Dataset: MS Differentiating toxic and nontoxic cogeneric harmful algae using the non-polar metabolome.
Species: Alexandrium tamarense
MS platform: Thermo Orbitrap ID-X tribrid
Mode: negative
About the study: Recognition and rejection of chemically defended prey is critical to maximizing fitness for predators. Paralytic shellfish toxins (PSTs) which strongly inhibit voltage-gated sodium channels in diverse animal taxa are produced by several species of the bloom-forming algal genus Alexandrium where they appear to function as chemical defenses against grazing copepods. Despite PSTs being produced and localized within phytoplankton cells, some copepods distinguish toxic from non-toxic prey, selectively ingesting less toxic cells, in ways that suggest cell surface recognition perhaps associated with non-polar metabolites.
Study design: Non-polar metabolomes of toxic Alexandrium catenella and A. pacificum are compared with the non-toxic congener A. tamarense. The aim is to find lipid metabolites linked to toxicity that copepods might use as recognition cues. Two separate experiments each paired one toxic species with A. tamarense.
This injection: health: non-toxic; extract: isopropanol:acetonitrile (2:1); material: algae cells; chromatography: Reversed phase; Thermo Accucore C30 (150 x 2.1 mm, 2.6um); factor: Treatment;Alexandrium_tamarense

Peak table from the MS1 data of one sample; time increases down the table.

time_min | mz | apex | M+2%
6.19 | 764.566 | 8.7e4 | -
6.19 | 721.540 | 8.5e4 | -
6.20 | 1014.572 | 3.5e5 | -
6.20 | 599.529 | 2.9e5 | 37
6.20 | 696.578 | 1.4e5 | -
6.20 | 1576.131 | 1.1e5 | 90
6.20 | 1121.698 | 8.7e4 | -
6.21 | 1418.748 | 3.4e5 | 43
6.21 | 626.547 | 1.6e5 | -
6.21 | 810.556 | 1.2e5 | -
6.21 | 1125.549 | 2.2e5 | 32
6.22 | 927.550 | 2.4e5 | -
6.22 | 933.683 | 1.0e5 | -
6.23 | 490.995 | 7.9e4 | -
6.24 | 1266.793 | 4.9e5 | 27
6.24 | 1097.731 | 2.9e5 | 39
6.25 | 935.519 | 4.9e5 | 19
6.25 | 1321.329 | 3.2e5 | 108
6.25 | 949.495 | 1.7e5 | -
6.25 | 204.989 | 1.3e5 | -
6.25 | 715.533 | 1.2e5 | -
6.25 | 368.999 | 8.2e4 | -
6.26 | 783.520 | 1.1e5 | -
6.26 | 244.986 | 8.8e4 | -
6.26 | 1344.732 | 8.3e4 | -
6.27 | 1047.682 | 3.5e5 | 17
6.27 | 1322.750 | 1.4e5 | 39
6.27 | 1064.664 | 8.0e4 | -
6.28 | 996.676 | 2.0e5 | -
6.28 | 983.540 | 1.2e5 | -
6.28 | 692.340 | 1.1e5 | -
6.29 | 1824.000 | 9.4e4 | -
6.29 | 953.530 | 9.1e4 | -
6.30 | 1059.481 | 5.0e5 | -
6.30 | 1074.473 | 8.8e4 | -
6.31 | 173.435 | 1.6e5 | -
6.31 | 1106.468 | 1.6e5 | -
6.31 | 1656.031 | 1.2e5 | 73
6.31 | 1087.484 | 9.1e4 | -
6.31 | 1084.507 | 8.7e4 | -
6.32 | 1071.473 | 2.2e5 | -
6.32 | 1013.576 | 1.7e5 | -
6.32 | 1903.984 | 1.4e5 | -
6.32 | 1137.482 | 1.2e5 | 52
6.32 | 1119.490 | 1.0e5 | -
6.32 | 981.456 | 9.6e4 | -
6.32 | 1042.497 | 9.0e4 | -
6.33 | 1945.978 | 3.6e5 | -
6.33 | 1099.474 | 1.8e5 | -
6.33 | 1060.484 | 1.4e5 | -
6.33 | 1117.463 | 1.4e5 | 70
6.33 | 1087.416 | 1.1e5 | 75
6.33 | 827.514 | 9.4e4 | -
6.33 | 339.007 | 8.5e4 | -
6.33 | 1021.666 | 8.3e4 | -
6.33 | 1957.068 | 8.0e4 | -
6.33 | 1201.494 | 7.8e4 | 65
6.34 | 1123.466 | 3.1e5 | 44
6.34 | 1060.476 | 1.2e5 | -
6.34 | 1235.669 | 1.1e5 | -
6.34 | 200.859 | 1.1e5 | -
6.34 | 1031.481 | 8.4e4 | -
6.34 | 1085.510 | 8.4e4 | 56
6.34 | 1955.065 | 8.1e4 | -
6.34 | 1183.504 | 8.1e4 | -
6.34 | 997.555 | 8.0e4 | -
6.34 | 995.576 | 2.7e5 | 26
6.34 | 1072.476 | 1.8e5 | -
6.34 | 173.436 | 1.4e5 | -
6.35 | 1123.714 | 3.1e5 | 28
6.35 | 757.543 | 1.8e5 | -
6.35 | 825.531 | 9.9e4 | -
6.35 | 218.989 | 9.1e4 | -
6.36 | 1481.895 | 2.5e5 | 42
6.36 | 231.005 | 7.8e4 | -
6.37 | 1381.864 | 2.0e5 | 44
6.37 | 1975.933 | 1.6e5 | 67
6.37 | 1644.105 | 7.9e4 | -
6.38 | 1215.734 | 1.5e5 | 47
6.38 | 451.002 | 9.9e4 | -
6.38 | 1145.418 | 9.0e4 | 102
6.39 | 1348.766 | 2.5e5 | -
6.39 | 931.501 | 1.7e5 | 48
6.39 | 1956.067 | 9.1e4 | -
6.40 | 1035.443 | 2.8e5 | -
6.40 | 1099.428 | 2.4e5 | 103
6.40 | 1370.747 | 1.2e5 | -
6.41 | 1125.549 | 1.5e5 | -
6.42 | 1079.559 | 2.8e5 | -
6.42 | 1071.715 | 2.5e5 | -
6.42 | 1141.685 | 1.0e5 | -
6.42 | 273.017 | 1.0e5 | -
6.42 | 186.999 | 7.8e4 | -
6.43 | 1316.808 | 3.5e5 | 33
6.43 | 447.028 | 9.2e4 | -
6.44 | 1014.572 | 2.6e5 | -
6.44 | 833.652 | 9.0e4 | -
6.44 | 529.031 | 9.0e4 | -
6.44 | 405.071 | 8.5e4 | -
6.44 | 1329.845 | 8.1e4 | -
6.44 | 236.979 | 7.9e4 | -
6.44 | 1023.682 | 7.9e4 | -
6.45 | 1025.587 | 3.7e5 | 30
6.45 | 1413.901 | 1.7e5 | 32
6.45 | 983.539 | 1.6e5 | -
6.45 | 1476.870 | 1.5e5 | -
6.45 | 294.179 | 9.3e4 | -
6.45 | 1082.808 | 8.1e4 | -
6.45 | 411.026 | 7.9e4 | -
6.46 | 1307.847 | 5.1e5 | 39
6.46 | 719.532 | 3.5e5 | -
6.46 | 1209.008 | 1.4e5 | -
6.46 | 975.682 | 1.3e5 | -
6.46 | 673.526 | 1.1e5 | -
6.46 | 1036.603 | 1.0e5 | -
6.46 | 1475.866 | 9.7e4 | -
6.46 | 1375.835 | 9.6e4 | -
6.46 | 1117.804 | 8.7e4 | -
6.46 | 401.005 | 8.5e4 | -
6.46 | 333.018 | 8.5e4 | -
6.46 | 1001.506 | 2.9e5 | 37
6.46 | 1236.004 | 2.2e5 | -
6.46 | 1169.919 | 1.9e5 | -
6.46 | 1143.700 | 1.4e5 | -
6.46 | 467.448 | 1.4e5 | -
6.46 | 481.463 | 1.0e5 | -
6.46 | 194.989 | 8.8e4 | -
6.46 | 1197.763 | 7.9e4 | -
6.47 | 724.503 | 2.4e5 | -
6.47 | 719.583 | 2.1e5 | -
6.47 | 1115.703 | 1.8e5 | 31
6.47 | 720.587 | 1.7e5 | -
6.47 | 1242.793 | 1.4e5 | -
6.47 | 970.527 | 1.3e5 | -
6.47 | 551.037 | 1.2e5 | -
6.47 | 613.504 | 1.1e5 | -
6.47 | 710.594 | 1.1e5 | -
6.47 | 262.995 | 9.3e4 | -
6.47 | 1081.804 | 8.6e4 | -
6.47 | 705.510 | 8.4e4 | -
6.48 | 293.176 | 4.0e5 | -
6.48 | 1236.021 | 3.6e5 | 42
6.48 | 755.539 | 1.8e5 | -
6.48 | 1262.019 | 1.4e5 | -
6.48 | 639.520 | 1.3e5 | -
6.48 | 1235.024 | 1.2e5 | -
6.48 | 368.999 | 9.2e4 | -
6.48 | 593.082 | 9.1e4 | -
6.48 | 335.013 | 8.0e4 | -
6.48 | 439.416 | 8.0e4 | -
6.49 | 751.515 | 3.6e5 | -
6.49 | 248.961 | 3.3e5 | -
6.49 | 543.504 | 2.7e5 | 34
6.49 | 667.509 | 2.7e5 | -
6.49 | 876.626 | 2.2e5 | -
6.49 | 765.568 | 1.4e5 | -
6.49 | 750.519 | 1.1e5 | -
6.49 | 570.521 | 9.3e4 | -
6.49 | 587.013 | 9.2e4 | -
6.50 | 875.677 | 4.1e5 | 23
6.50 | 809.575 | 2.9e5 | -
6.50 | 1062.065 | 2.5e5 | -
6.50 | 977.640 | 1.6e5 | -
6.50 | 1262.037 | 1.0e5 | -
6.50 | 808.578 | 1.0e5 | -
6.50 | 1004.524 | 1.0e5 | -
6.50 | 479.091 | 9.9e4 | -
6.50 | 316.948 | 8.5e4 | -
6.51 | 345.104 | 2.9e5 | -
6.51 | 621.518 | 2.5e5 | -
6.51 | 775.646 | 1.5e5 | -
6.51 | 1074.734 | 1.1e5 | -
6.51 | 226.995 | 1.1e5 | -
6.51 | 397.889 | 8.5e4 | -
6.51 | 298.996 | 8.4e4 | -
6.51 | 288.992 | 7.7e4 | -
6.52 | 877.608 | 4.1e5 | -
6.52 | 1006.713 | 1.6e5 | -
6.52 | 1152.717 | 1.6e5 | -
6.52 | 955.545 | 1.1e5 | -
6.52 | 337.029 | 1.0e5 | -
6.52 | 596.562 | 9.3e4 | -
6.52 | 521.138 | 8.4e4 | -
6.52 | 370.994 | 8.0e4 | -
6.52 | 675.666 | 7.8e4 | -
6.53 | 623.573 | 2.7e5 | -
6.53 | 1191.749 | 1.6e5 | 45
6.53 | 1331.847 | 1.4e5 | -
6.53 | 715.573 | 1.2e5 | -
6.53 | 401.005 | 1.0e5 | -
6.53 | 383.014 | 8.7e4 | -
6.53 | 209.004 | 8.6e4 | -
6.53 | 399.026 | 8.1e4 | -
6.55 | 373.010 | 2.2e5 | -
6.55 | 961.638 | 1.5e5 | -
6.55 | 907.602 | 1.3e5 | -
6.55 | 326.988 | 1.0e5 | -
6.55 | 1031.789 | 9.2e4 | -
6.55 | 351.008 | 9.2e4 | -
6.55 | 531.027 | 8.4e4 | -
6.55 | 1032.611 | 8.3e4 | -
6.56 | 1395.348 | 5.0e5 | -
6.56 | 1125.729 | 4.5e5 | -
6.56 | 925.693 | 2.8e5 | -
6.56 | 1358.747 | 2.5e5 | 30
6.56 | 1268.809 | 1.8e5 | -
6.56 | 1020.608 | 1.4e5 | -
6.56 | 403.001 | 9.4e4 | -
6.57 | 1348.765 | 9.1e4 | -
6.57 | 545.026 | 7.9e4 | -
6.58 | 876.380 | 2.6e5 | -
6.58 | 1049.698 | 1.9e5 | -
6.58 | 1131.821 | 1.4e5 | -
6.58 | 1233.706 | 1.1e5 | -
6.58 | 1075.744 | 1.1e5 | -
6.58 | 1133.708 | 9.5e4 | -
6.58 | 943.464 | 2.4e5 | -
6.58 | 597.017 | 9.4e4 | -
6.58 | 1155.689 | 7.9e4 | -
6.58 | 262.995 | 7.7e4 | -
6.59 | 431.016 | 8.3e4 | -
6.59 | 367.019 | 8.1e4 | -
6.59 | 581.022 | 7.8e4 | -
6.59 | 415.021 | 7.8e4 | -
6.60 | 387.026 | 1.4e5 | -
6.60 | 320.998 | 9.3e4 | -
6.60 | 1065.687 | 8.9e4 | -
6.60 | 481.030 | 8.6e4 | -
6.60 | 368.998 | 8.4e4 | -
6.60 | 1659.819 | 8.2e4 | -
6.61 | 1324.766 | 1.5e5 | -
6.61 | 204.989 | 1.4e5 | -
6.61 | 469.030 | 1.3e5 | -
6.61 | 1355.895 | 1.2e5 | -
6.61 | 955.581 | 1.1e5 | -
6.61 | 1051.708 | 9.1e4 | -
6.61 | 449.023 | 8.5e4 | -
6.61 | 264.991 | 8.1e4 | -
6.62 | 987.490 | 3.6e5 | -
6.62 | 1025.587 | 2.6e5 | -
6.62 | 930.705 | 2.3e5 | -
6.62 | 1025.697 | 1.4e5 | -
6.62 | 1237.767 | 1.0e5 | -
6.62 | 844.595 | 8.8e4 | -
6.62 | 593.042 | 8.4e4 | -
6.62 | 733.030 | 7.8e4 | -
6.62 | 156.981 | 7.7e4 | -
6.63 | 953.529 | 4.0e5 | -
6.63 | 969.524 | 3.8e5 | -
6.63 | 1175.745 | 3.6e5 | 34
6.63 | 1023.715 | 2.8e5 | -
6.63 | 159.975 | 2.0e5 | -
6.63 | 168.836 | 1.8e5 | -
6.63 | 1240.920 | 1.4e5 | -
6.63 | 351.008 | 1.0e5 | -
6.63 | 172.830 | 9.3e4 | -
6.63 | 737.594 | 9.2e4 | -
6.63 | 1052.492 | 8.6e4 | -
6.64 | 983.540 | 4.7e5 | -
6.64 | 1437.886 | 3.2e5 | 49
6.64 | 1451.902 | 2.6e5 | 31
6.64 | 975.533 | 2.3e5 | -
6.64 | 1028.569 | 2.2e5 | -
6.64 | 170.833 | 2.0e5 | -
6.64 | 1604.903 | 1.6e5 | 51
6.64 | 713.557 | 1.4e5 | -
6.64 | 811.464 | 1.3e5 | -
6.64 | 1294.910 | 1.1e5 | -
6.64 | 1440.751 | 1.0e5 | -
6.64 | 1483.944 | 9.7e4 | -
6.64 | 155.011 | 8.4e4 | -
6.64 | 563.015 | 8.0e4 | -
6.64 | 449.007 | 7.8e4 | -
6.65 | 1169.919 | 2.2e5 | 31
6.65 | 1025.731 | 1.3e5 | -
6.65 | 1270.815 | 1.3e5 | -
6.65 | 481.013 | 8.3e4 | -
6.66 | 825.662 | 2.4e5 | -
6.66 | 1672.136 | 1.3e5 | -
6.67 | 1079.714 | 3.0e5 | -
6.67 | 173.435 | 1.4e5 | -
6.67 | 417.000 | 9.1e4 | -
6.67 | 1232.842 | 8.8e4 | -
6.67 | 1168.811 | 7.8e4 | -
6.68 | 197.808 | 2.6e5 | -
6.69 | 195.811 | 2.1e5 | -
6.69 | 199.805 | 1.4e5 | -
6.69 | 1211.689 | 1.4e5 | -
6.69 | 1029.538 | 1.1e5 | -
6.69 | 499.004 | 7.8e4 | -
6.70 | 1469.368 | 5.2e5 | 110
6.70 | 975.682 | 3.8e5 | 14
6.70 | 1049.731 | 2.0e5 | 29
6.70 | 231.932 | 1.4e5 | -
6.70 | 1052.742 | 1.1e5 | -
6.70 | 973.736 | 9.8e4 | -
6.70 | 501.000 | 8.4e4 | -
6.70 | 1319.842 | 8.2e4 | -
6.70 | 286.993 | 8.1e4 | -
6.70 | 1476.829 | 1.3e5 | -
6.70 | 799.646 | 1.1e5 | -
6.70 | 595.022 | 8.7e4 | -
6.70 | 368.999 | 8.0e4 | -
6.71 | 1987.433 | 2.4e5 | 110
6.72 | 1182.827 | 3.0e5 | 27
6.73 | 946.692 | 4.5e5 | 31
6.73 | 896.683 | 1.4e5 | -
6.74 | 705.576 | 4.0e5 | -
6.74 | 1936.430 | 1.3e5 | 87
6.74 | 813.480 | 9.3e4 | -
6.75 | 1003.713 | 2.6e5 | 27
6.75 | 1045.805 | 2.2e5 | -
6.75 | 903.636 | 2.0e5 | -
6.75 | 949.693 | 8.3e4 | -
6.76 | 856.689 | 1.7e5 | -
6.76 | 1245.826 | 1.7e5 | -
6.76 | 801.662 | 1.0e5 | -
6.76 | 797.609 | 9.0e4 | -
6.76 | 248.996 | 8.6e4 | -
6.76 | 751.566 | 8.2e4 | -
6.77 | 1409.895 | 3.0e5 | 43
6.77 | 720.371 | 1.9e5 | -
6.77 | 1092.696 | 1.8e5 | -
6.77 | 1987.469 | 1.3e5 | -
6.77 | 445.012 | 8.5e4 | -
6.78 | 1143.734 | 3.2e5 | 31
6.78 | 1101.762 | 3.0e5 | 34
6.79 | 1543.386 | 3.0e5 | -
6.79 | 1227.809 | 1.9e5 | 45
6.79 | 1359.878 | 1.1e5 | -
6.80 | 367.003 | 8.1e4 | -
6.81 | 1059.820 | 3.8e5 | 21
6.81 | 983.540 | 3.1e5 | -
6.81 | 959.740 | 1.5e5 | -
6.81 | 173.435 | 1.0e5 | -
6.81 | 477.038 | 7.9e4 | -
6.82 | 803.677 | 2.8e5 | -
6.82 | 955.740 | 1.6e5 | -
6.82 | 1161.739 | 1.7e5 | -
6.82 | 399.010 | 1.0e5 | -
6.83 | 1157.752 | 2.1e5 | -
6.83 | 1005.756 | 1.5e5 | -
6.83 | 509.495 | 1.3e5 | -
6.83 | 513.020 | 8.8e4 | -
6.84 | 1056.773 | 2.3e5 | 31
6.84 | 231.932 | 2.1e5 | -
6.84 | 1266.068 | 1.7e5 | -
6.84 | 1722.302 | 1.4e5 | -
6.84 | 1262.740 | 1.4e5 | -
6.84 | 717.713 | 1.0e5 | -
6.84 | 1292.068 | 1.0e5 | -
6.84 | 609.557 | 8.5e4 | -
6.85 | 1093.719 | 2.8e5 | -
6.85 | 1011.571 | 2.8e5 | -
6.85 | 1349.826 | 1.5e5 | -
6.85 | 495.479 | 1.4e5 | -
6.85 | 481.463 | 1.1e5 | -
6.85 | 627.028 | 8.3e4 | -
6.85 | 453.432 | 8.1e4 | -
6.86 | 1618.406 | 5.1e5 | 103
6.86 | 607.578 | 3.2e5 | -
6.86 | 1183.768 | 1.6e5 | -
6.86 | 917.652 | 1.5e5 | -
6.86 | 523.511 | 9.8e4 | -
6.86 | 753.531 | 9.8e4 | -
6.86 | 294.179 | 9.0e4 | -
6.86 | 368.998 | 8.3e4 | -
6.87 | 1617.405 | 3.0e5 | -
6.87 | 1119.734 | 1.2e5 | -
6.87 | 1129.760 | 1.2e5 | -
6.87 | 1245.781 | 1.0e5 | -
6.88 | 1335.879 | 4.4e5 | 47
6.88 | 1130.783 | 1.5e5 | -
6.88 | 1222.857 | 1.5e5 | -
6.88 | 1171.733 | 1.0e5 | -
6.88 | 665.042 | 8.4e4 | -
6.88 | 295.001 | 8.2e4 | -
6.89 | 1006.757 | 1.6e5 | -
6.89 | 904.411 | 1.2e5 | -
6.89 | 1203.809 | 1.1e5 | -
6.89 | 849.614 | 9.3e4 | -
6.90 | 779.599 | 1.1e5 | -
6.90 | 978.754 | 9.4e4 | -
6.90 | 218.989 | 9.1e4 | -
6.91 | 1106.789 | 2.0e5 | -
6.91 | 1145.750 | 1.3e5 | -
6.92 | 1210.857 | 4.0e5 | 34
6.92 | 853.693 | 4.0e5 | -
6.92 | 259.002 | 1.6e5 | -
6.92 | 283.001 | 1.1e5 | -
6.92 | 1103.778 | 9.4e4 | -
6.92 | 1278.845 | 7.8e4 | -
6.93 | 1229.825 | 1.1e5 | -
6.93 | 515.016 | 8.2e4 | -
6.93 | 1155.776 | 8.0e4 | -
6.93 | 892.376 | 7.7e4 | -
6.94 | 1692.425 | 1.9e5 | 88
6.94 | 1205.825 | 1.9e5 | -
6.94 | 1691.424 | 9.1e4 | -
6.94 | 401.005 | 8.2e4 | -
